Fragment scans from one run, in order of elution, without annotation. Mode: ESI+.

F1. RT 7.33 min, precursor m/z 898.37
strong (>30%): 479.2090 414.1571
medium (5-30%): 880.3608 870.3763 743.2775 480.2123
weak (<5%): 778.2778 672.2057 507.2051 415.1605

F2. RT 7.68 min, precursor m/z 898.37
strong (>30%): 870.3953 863.3450 724.2803
medium (5-30%): 880.3834 835.3490 802.3270 723.2859 653.2066 652.2078 478.2400 477.2436 476.2409 395.1543 394.1641 393.1595
weak (<5%): 888.8875 884.3888 819.9044 802.9213 785.4822 773.3430 553.2623 493.7719 406.1696 374.3327 295.0827 279.0796

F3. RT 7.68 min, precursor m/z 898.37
strong (>30%): 870.3948 863.3466 724.2814
medium (5-30%): 880.3843 874.8773 802.3314 734.2647 723.2807 653.2057 652.2113 477.2444 476.2413 395.1591 394.1633 393.1595 279.0806
weak (<5%): 884.3942 851.6229 835.3407 801.3402 773.3362 738.7975 478.2429 444.1550 437.9789 379.7204 315.7774 283.8996

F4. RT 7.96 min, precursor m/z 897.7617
strong (>30%): 897.7617 870.3648
medium (5-30%): 863.2859 854.3553 817.3423 801.3173 756.2758 651.6804 605.4446 591.1686 572.3388 538.3847 507.5856 473.0817 451.6594 440.7091 393.2823 392.7998 257.2335
weak (<5%): 299.7144 246.0555

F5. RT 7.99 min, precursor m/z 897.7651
strong (>30%): 897.7651 870.3750
medium (5-30%): 863.3435 854.3484 848.5562 816.5432 805.5546 738.0078 655.0568 632.4011 592.9354 582.0529 576.4222 535.3340 515.3416 515.1351 493.0128 320.1655 274.9008 261.0744

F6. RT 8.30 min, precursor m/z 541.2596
strong (>30%): 427.1793 360.1008
medium (5-30%): 359.1172 70.0649
weak (<5%): 344.1063 343.0853 342.0898 292.0378 107.9793

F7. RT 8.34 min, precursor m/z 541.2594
strong (>30%): 427.1793 360.1008
medium (5-30%): 70.0649
weak (<5%): 476.7790 412.7918 399.7892 391.1478 377.1260 359.1171 358.1128 302.6860 274.9565 194.2330 182.9697 182.1613 162.8721 161.9868 142.9606 96.8948 96.0444 93.9970 85.0120 81.8697 64.0479 55.9329 54.0845 54.0554 52.0439

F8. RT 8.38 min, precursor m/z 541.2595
strong (>30%): 427.1790 360.1007
medium (5-30%): 70.0649
weak (<5%): 494.8990 464.3149 414.4153 394.3935 391.3341 377.1259 309.2833 292.0376 257.8711 227.1842 221.2298 216.1068 192.0377 124.1248 105.9747 101.9633 98.9327 94.9039 73.9139 72.0600 69.9139 67.9075 56.9020

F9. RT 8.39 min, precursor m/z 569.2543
strong (>30%): 427.1796 360.1013
medium (5-30%): 546.5676 544.7944 487.0082 484.4981 461.5622 444.2050 444.0139 403.4505 402.8246 402.2135 343.0835 298.2274 292.3131 286.9036 276.2148 237.2470 171.8608 149.9849 124.9495 124.9384 109.1066 86.9734 84.0270 70.0649 62.9134 52.0660

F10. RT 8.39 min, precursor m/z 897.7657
strong (>30%): 897.7676
weak (<5%): 895.9463 895.7894 891.0262 884.4246 882.7634 854.0857 754.7119 720.3526 657.8377 650.4732 564.1518 554.6025 536.8937 517.0513 479.6586 478.0227 398.4830 382.7881 378.7247 330.8006 328.3733 306.7663 286.3266 278.1513 274.7258 265.2625 242.9294

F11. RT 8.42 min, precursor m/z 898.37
strong (>30%): 870.3785
medium (5-30%): 773.3261 569.2540 541.2594
weak (<5%): 880.3620 801.3215 735.3113 671.3009 427.1797

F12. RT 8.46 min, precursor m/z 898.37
strong (>30%): 870.3791
medium (5-30%): 773.3260 569.2545 541.2596
weak (<5%): 880.3625 801.3224 799.3060 735.3131 427.1805

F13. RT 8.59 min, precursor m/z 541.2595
strong (>30%): 427.1797 360.1014
medium (5-30%): 70.0649
weak (<5%): 503.2514 468.4062 459.3573 435.8729 434.4844 363.3099 239.8479 234.0528 162.8568 157.9868 133.8346 102.0491 88.9320 73.9438 69.0792 57.0845 53.9546

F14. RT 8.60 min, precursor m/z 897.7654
strong (>30%): 897.7688
weak (<5%): 882.7429 863.6788 778.5309 753.3307 744.8444 721.9854 708.1689 659.8130 626.9017 613.6844 601.7332 596.8754 589.9821 574.2137 567.1808 556.7601 503.4401 477.2467 441.8248 426.0076 422.1295 383.0671 377.3145 358.0040 279.2791 258.9220 248.9389

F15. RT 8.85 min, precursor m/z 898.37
strong (>30%): 870.3795
medium (5-30%): 773.3272 569.2543 541.2603
weak (<5%): 881.8970 880.3625 865.9106 851.8557 849.8574 801.3200 799.3038 735.3087 671.3027 427.1801

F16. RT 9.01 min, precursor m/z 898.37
strong (>30%): 870.3784
medium (5-30%): 773.3270 569.2557 541.2585
weak (<5%): 880.3617 801.3221 799.3039 427.1797

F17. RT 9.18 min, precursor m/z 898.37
strong (>30%): 870.3790
medium (5-30%): 817.1746 773.3277 569.2549 541.2603
weak (<5%): 880.3635 862.1087 862.0238 801.3217 581.8563 530.0193 522.0835 472.8750 466.7894 427.1806 360.1036 294.9449 263.0448

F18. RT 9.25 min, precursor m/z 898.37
strong (>30%): 870.3785
medium (5-30%): 773.3261 569.2543 541.2600 427.1801
weak (<5%): 882.9800 880.3644 835.3380 801.3231 748.3945 735.3154 723.9922 697.0607 696.0262 642.1898 579.7855 556.6818 534.3120 517.4638 511.9035 507.1170 402.2751 369.2267 340.8137 291.9897 278.7612 274.8753 270.7505

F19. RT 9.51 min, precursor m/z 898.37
strong (>30%): 870.3785
medium (5-30%): 773.3221 569.2528 541.2594
weak (<5%): 880.3599 855.1058 826.3907 812.1460 811.0471 801.3176 686.4731 635.1340 585.8751 552.0272 544.3079 504.0695 468.4750 448.6943 427.1765 366.0782 335.7446 285.8630 270.3212

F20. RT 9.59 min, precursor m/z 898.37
strong (>30%): 870.3786
medium (5-30%): 856.2518 821.0795 748.3350 710.5496 684.8966 682.3542 643.4879 618.6156 616.6644 616.6252 569.2559 541.2580 493.1377 371.9991 351.1877 267.8095
weak (<5%): 783.6318 643.5634 504.8431 380.0074 252.2692

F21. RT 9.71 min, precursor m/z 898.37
strong (>30%): 870.3790
medium (5-30%): 813.2638 773.3285 674.7547 607.3446 551.4450 541.2583 529.8148 495.2071 483.0992 275.0948
weak (<5%): 673.1609 509.0654 496.2765 403.2767 385.0428 370.9645 368.3292 360.2630 300.3414 262.7919

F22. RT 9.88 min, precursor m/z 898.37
strong (>30%): 870.3791
medium (5-30%): 837.4356 569.2493 547.3354 541.2579 509.2628 434.7856 252.2682
weak (<5%): 889.1375 836.2111 718.2510 649.3901 579.4348 468.8009 455.4172 452.3168 432.3766 320.8425 312.9533 275.2638 272.1312 259.0208 256.0878

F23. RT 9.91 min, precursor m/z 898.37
strong (>30%): 870.3794
medium (5-30%): 779.1710 772.6644 761.6656 731.0273 569.2537 541.2596 444.3570 363.8763
weak (<5%): 603.6369 330.3892

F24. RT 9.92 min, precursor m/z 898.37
strong (>30%): 870.3782
medium (5-30%): 773.3242 731.0277 713.7372 669.8705 651.5129 608.6306 569.2532 541.2596
weak (<5%): 616.7169 608.5306 446.0375 440.5368 367.4244 327.1872 303.2692 297.1133 269.8377 266.3224 259.8824

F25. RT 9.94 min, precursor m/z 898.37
strong (>30%): 870.3794
medium (5-30%): 806.7012 731.0286 569.2553 541.2588 427.1808 339.9124
weak (<5%): 773.3244 713.3638 658.2448 540.2332 483.9814 387.0764 350.0697 339.1083 323.9547 288.9424 282.7028 261.0477 245.0875

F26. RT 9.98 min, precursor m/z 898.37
strong (>30%): 870.3773
medium (5-30%): 569.2519 543.0078 541.2587 513.9877 503.9481 445.7988 427.1808 326.8677
weak (<5%): 872.7029 546.7513 510.7690 466.9388 432.4330 428.8683 409.0909 335.3044 315.1786 263.0458

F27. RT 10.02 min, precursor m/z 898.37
strong (>30%): 870.3774
medium (5-30%): 775.6256 773.3247 756.6522 655.5341 643.5372 595.5437 569.2531 567.2678 551.0165 541.2585 534.1602 428.3626 358.0760 327.1257 315.7318 269.7532 254.1953 251.9008

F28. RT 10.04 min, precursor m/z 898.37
strong (>30%): 870.3777
medium (5-30%): 774.9415 773.3242 689.8824 673.8807 647.3430 615.0055 569.2554 541.2573 526.8289 514.8428 501.8550 476.7505 469.7236 439.7372 338.8533 330.7585 248.9327 245.0086
weak (<5%): 846.7111 599.8350 448.2267 447.4894 425.9020 421.1998 361.9831 313.7305 297.8855

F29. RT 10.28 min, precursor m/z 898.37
strong (>30%): 870.3795
medium (5-30%): 865.9725 853.4579 841.6936 837.0525 771.5612 703.2700 679.0111 663.1149 541.2611 516.4866 445.0523 424.4087 384.0354 374.1163 371.4350 267.8398 249.9373
weak (<5%): 277.6912

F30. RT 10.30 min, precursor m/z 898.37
strong (>30%): 870.3792
medium (5-30%): 732.3474 692.0813 607.9533 541.2599 323.9341 307.0706 300.0677 272.2498 247.3002 245.1813

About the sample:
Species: Cyanobacteria
Instrument: LTQ Orbitrap Elite
Preparation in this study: LTQ Orbitrap Elite, high-resolution Orbitrap readout; targeted and DDA MS2 and MS3 with HCD and CID fragmentation.
Run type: standard
Material: toronamide
Method: MS3
Title: Toronamide high-resolution MS2 and MS3
Accession: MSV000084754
